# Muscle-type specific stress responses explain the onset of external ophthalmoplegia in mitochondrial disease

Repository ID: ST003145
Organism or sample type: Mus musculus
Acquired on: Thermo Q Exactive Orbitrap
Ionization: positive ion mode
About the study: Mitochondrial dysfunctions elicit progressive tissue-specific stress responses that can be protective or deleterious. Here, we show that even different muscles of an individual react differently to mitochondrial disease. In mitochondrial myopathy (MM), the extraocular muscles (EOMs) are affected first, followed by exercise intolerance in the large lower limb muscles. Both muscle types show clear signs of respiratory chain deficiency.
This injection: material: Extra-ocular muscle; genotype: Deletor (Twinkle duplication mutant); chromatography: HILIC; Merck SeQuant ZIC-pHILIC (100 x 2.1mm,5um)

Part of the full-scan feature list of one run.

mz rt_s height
194.877 835 2.4e5
370.754 835 2.3e5
538.744 835 1.4e5
478.742 835 1.1e5
332.789 835 8.1e4
234.840 836 2.9e5
176.882 836 2.6e5
476.744 836 1.9e5
118.090 836 1.6e5
438.788 836 1.6e5
160.897 836 1.5e5
301.152 839 1.5e5
414.744 840 1.1e5
638.700 840 1.1e5
152.920 840 8.2e4
250.843 841 1.8e5
243.981 841 8.5e4
114.066 843 2.0e6
96.928 843 1.8e6
64.016 843 5.5e5
138.919 843 5.4e5
139.123 843 3.4e5
137.980 845 1.3e5
58.065 848 1.7e5
153.958 848 1.2e5
109.076 853 1.8e5
74.094 853 8.8e4
58.065 858 1.8e5
64.016 861 3.4e5
90.091 862 3.6e5
118.082 862 1.2e5
204.147 865 9.3e4
64.016 866 3.1e5
114.066 867 1.6e6
104.071 867 1.0e6
90.091 868 4.1e5
158.129 868 1.1e5
74.098 872 2.8e5
131.118 872 9.0e4
104.071 876 1.0e6
136.022 876 3.5e5
114.066 877 1.6e6
64.016 877 2.6e5
58.065 877 1.7e5
61.040 879 4.4e5
83.060 883 1.6e6
104.071 883 1.1e6
298.187 884 2.0e5
347.229 884 1.7e5
214.647 884 1.6e5
189.160 889 2.2e6
83.060 892 1.7e6
74.095 892 2.5e5
62.060 893 2.1e6
191.139 893 4.2e5
61.040 895 4.5e5
177.087 896 2.3e5
114.066 898 1.7e6
116.071 898 6.8e5
115.087 898 2.5e5
133.097 899 1.9e6
70.065 899 2.3e5
58.065 899 2.1e5
171.053 899 1.8e5
218.150 901 2.9e5
61.040 904 4.8e5
369.250 904 8.6e4
179.128 907 3.6e5
357.249 908 8.5e5
139.123 910 3.7e5
104.103 910 2.6e5
58.065 911 5.3e5
136.022 911 4.9e5
114.066 913 1.9e6
118.091 914 1.3e5
223.108 917 8.1e4
59.061 918 1.4e6
60.081 918 8.0e5
234.870 918 1.1e5
218.892 920 9.7e4
60.081 922 1.1e6
61.040 922 5.8e5
104.078 922 2.6e5
59.061 923 1.5e6
58.065 923 1.1e6
157.097 923 5.7e5
69.045 923 3.2e5
104.113 923 2.4e5
325.160 923 1.7e5
104.103 924 1.4e6
139.018 924 1.1e6
88.076 924 8.3e5
104.135 924 2.9e5
104.117 924 2.5e5
105.104 925 5.8e5
59.073 925 3.0e5
144.102 925 2.0e5
195.047 927 1.0e5
62.060 928 1.6e6
174.890 928 1.0e5
114.066 929 2.1e6
106.086 929 2.9e5
104.135 929 2.9e5
228.819 929 1.9e5
104.119 929 1.4e5
212.846 929 1.2e5
161.128 930 1.8e6
123.040 930 9.7e5
119.090 930 8.5e5
104.079 930 2.7e5
190.863 930 2.1e5
104.118 930 1.5e5
118.082 931 1.3e5
266.160 933 8.2e4
83.060 934 1.5e6
64.016 934 1.3e5
190.138 934 1.1e5
189.135 937 1.3e6
105.104 938 2.1e5
180.105 938 1.6e5
75.100 940 8.0e5
74.060 943 4.0e5
59.061 944 1.4e6
118.082 947 1.4e5
104.071 949 1.8e6
76.076 949 6.4e5
103.087 949 1.6e5
58.065 951 3.3e5
115.087 954 8.7e4
139.018 955 1.3e6
233.924 955 8.5e4
265.112 957 1.4e5
232.166 966 9.3e4
114.066 967 1.8e6
104.071 967 1.5e6
59.061 967 1.4e6
83.060 967 1.1e6
61.040 967 5.8e5
212.085 967 1.1e5
218.150 967 8.3e4
257.153 968 2.6e5
147.107 968 1.2e5
129.102 969 2.8e5
112.087 971 1.5e6
169.095 971 4.8e5
413.164 971 8.7e4
84.081 972 9.1e5
185.069 972 6.4e5
293.218 972 2.9e5
331.165 972 1.6e5
247.178 972 9.4e4
191.103 973 1.5e6
148.116 973 1.3e6
358.200 973 8.3e5
131.090 973 4.3e5
210.109 973 1.6e5
118.082 973 1.5e5
207.051 973 1.0e5
209.075 973 8.8e4
283.036 973 8.7e4
226.086 974 2.4e5
267.113 974 2.4e5
315.188 974 1.8e5
148.110 974 1.7e5
251.135 974 1.3e5
324.063 974 1.0e5
147.105 974 8.7e4
128.071 975 2.4e5
267.059 975 1.1e5
82.053 980 2.3e5
114.066 981 1.7e6
104.071 981 1.4e6
83.060 981 1.2e6
136.022 981 5.0e5
118.083 984 1.3e5
113.090 985 3.7e5
139.018 986 1.2e6
74.094 987 1.2e5
118.083 990 1.2e5
139.018 993 1.5e6
123.040 993 1.2e6
164.128 993 1.3e5
112.083 996 8.2e4
113.090 997 4.7e5
118.082 999 1.0e5
113.090 1004 5.8e5
58.065 1005 1.8e5
112.084 1005 8.9e4
175.110 1007 1.8e5
104.071 1009 1.3e6
95.060 1009 5.9e5
213.075 1009 2.0e5
113.084 1009 1.5e5
136.022 1010 4.8e5
175.129 1010 9.5e4
58.065 1011 1.9e5
118.082 1011 1.1e5
219.109 1012 1.3e6
158.092 1012 9.9e5
176.116 1012 6.0e5
130.098 1012 2.9e5
254.092 1012 2.8e5
197.101 1012 2.7e5
238.115 1012 2.6e5
127.098 1012 2.0e5
386.206 1012 1.3e5
60.056 1012 8.5e4
104.071 1013 1.2e6
70.065 1013 2.6e5
352.069 1013 8.1e4
112.084 1016 1.0e5
83.060 1017 1.1e6
70.065 1020 1.9e5
58.065 1023 1.8e5
114.066 1024 1.6e6
104.071 1024 1.3e6
112.083 1024 1.0e5
136.022 1030 4.6e5
74.094 1030 9.3e4
61.040 1032 5.4e5
83.060 1033 9.1e5
180.044 1033 1.8e5
260.011 1033 1.2e5
166.064 1033 1.0e5
139.018 1035 1.3e6
136.022 1035 4.8e5
162.112 1036 2.0e5
147.076 1036 1.8e5
130.050 1036 9.5e4
113.090 1037 5.2e5
118.082 1043 1.2e5
58.065 1044 1.7e5
189.135 1047 1.1e5
114.066 1048 1.4e6
59.073 1050 9.7e4
113.090 1051 3.8e5
139.018 1052 1.5e6
132.077 1056 9.5e5
104.071 1061 1.3e6
58.065 1061 1.8e5
114.066 1062 1.6e6
113.090 1062 4.2e5
104.071 1066 1.4e6
136.022 1066 4.6e5
139.123 1066 3.5e5
139.018 1067 1.6e6
123.040 1067 1.5e6
218.984 1067 6.1e5
164.067 1067 5.7e5
203.007 1067 4.7e5
143.040 1067 3.8e5
125.038 1067 2.1e5
166.046 1067 1.9e5
155.982 1067 1.4e5
181.031 1067 1.3e5
276.975 1067 1.1e5
176.961 1067 8.7e4
217.951 1067 8.5e4
114.066 1072 1.6e6
139.018 1075 1.6e6
114.066 1075 1.5e6
61.040 1076 5.5e5
58.065 1076 1.9e5
136.022 1082 4.6e5
102.091 1082 3.2e5
114.066 1089 1.4e6
104.071 1089 1.3e6
132.077 1089 8.1e5
162.112 1089 8.4e4
136.022 1091 4.8e5
114.066 1098 1.5e6
139.018 1098 1.4e6
104.071 1098 1.3e6
139.123 1098 3.4e5
148.097 1098 3.2e5
255.097 1098 1.9e5
58.065 1099 1.8e5
74.098 1104 8.9e4
139.123 1109 3.6e5
136.022 1111 5.0e5
118.083 1111 1.1e5
118.082 1115 1.4e5
136.022 1116 4.8e5
143.040 1117 4.0e5
139.018 1125 1.4e6
136.022 1125 4.8e5
148.097 1125 3.1e5
58.065 1125 1.9e5
137.071 1129 2.3e5
104.071 1131 1.1e6
212.105 1132 9.7e4
58.065 1135 1.7e5
114.066 1136 1.4e6
139.123 1136 3.1e5
137.071 1137 5.1e5
139.018 1143 1.4e6
139.018 1148 1.3e6
137.071 1149 7.6e5
139.123 1149 3.3e5
61.040 1153 6.6e5
118.083 1153 1.2e5
137.071 1156 7.2e5
139.123 1162 3.5e5
61.040 1163 6.1e5
114.066 1166 2.0e6
104.071 1166 1.8e6
139.018 1166 1.6e6
123.040 1166 1.1e6
102.091 1166 6.1e5
136.022 1166 5.8e5
72.081 1166 4.7e5
148.097 1166 3.4e5
58.065 1168 1.8e5
82.014 1168 1.5e5
197.017 1169 1.4e5
132.077 1171 2.8e5
118.082 1177 9.8e4
212.085 1177 8.7e4
136.022 1178 5.1e5
83.060 1178 4.6e5
212.103 1178 8.7e4
139.018 1179 1.4e6
143.040 1179 4.6e5
139.123 1180 3.5e5
118.082 1185 1.3e5
139.018 1188 1.3e6
112.087 1188 1.2e6
139.123 1188 3.4e5
83.060 1190 4.3e5
140.997 1193 1.2e5
118.082 1193 1.0e5
58.065 1194 1.7e5
124.041 1194 1.4e5
215.094 1194 1.1e5
139.123 1198 4.0e5
136.022 1199 5.4e5
58.065 1202 1.8e5
139.018 1204 1.5e6
114.066 1204 1.4e6
104.071 1204 1.3e6
112.087 1204 1.1e6
83.060 1204 5.1e5
143.040 1204 4.8e5
147.076 1205 3.0e5
162.112 1205 2.5e5
130.050 1205 1.7e5
204.123 1205 1.5e5
137.081 1205 1.4e5
74.099 1208 9.3e4
104.071 1211 1.4e6
83.060 1211 4.3e5
58.065 1211 1.9e5
114.066 1212 1.6e6
59.061 1212 1.0e6
119.040 1212 3.7e5
139.123 1214 3.7e5
141.051 1214 1.9e5
132.077 1216 3.7e5
136.022 1222 5.1e5
112.087 1228 8.9e5
97.991 1229 8.4e5
285.200 1230 8.1e4
139.018 1234 1.4e6
139.123 1234 3.9e5
118.091 1235 8.7e4
102.091 1237 4.2e5
143.040 1239 4.7e5
139.123 1240 3.5e5
198.001 1240 1.4e5
118.082 1241 1.0e5
194.085 1244 2.1e6
214.090 1244 1.2e6
136.022 1244 5.7e5
182.024 1244 2.4e5
217.008 1244 1.4e5
212.106 1244 1.0e5
231.116 1244 1.0e5
196.080 1244 9.7e4
284.197 1246 4.2e5
212.085 1246 1.0e5
201.030 1246 9.9e4
139.018 1249 1.3e6
132.077 1249 7.5e5
114.066 1250 1.2e6
118.083 1252 1.1e5
83.060 1255 4.0e5
118.083 1256 1.2e5
139.018 1258 1.5e6
123.040 1258 1.2e6
104.071 1258 1.2e6
197.008 1258 3.6e5
171.959 1258 1.9e5
118.082 1258 1.0e5
212.986 1259 1.8e5
247.961 1259 9.3e4
291.069 1259 8.2e4
83.060 1262 6.3e5
139.123 1264 4.7e5
195.088 1264 1.8e5
212.106 1264 9.8e4
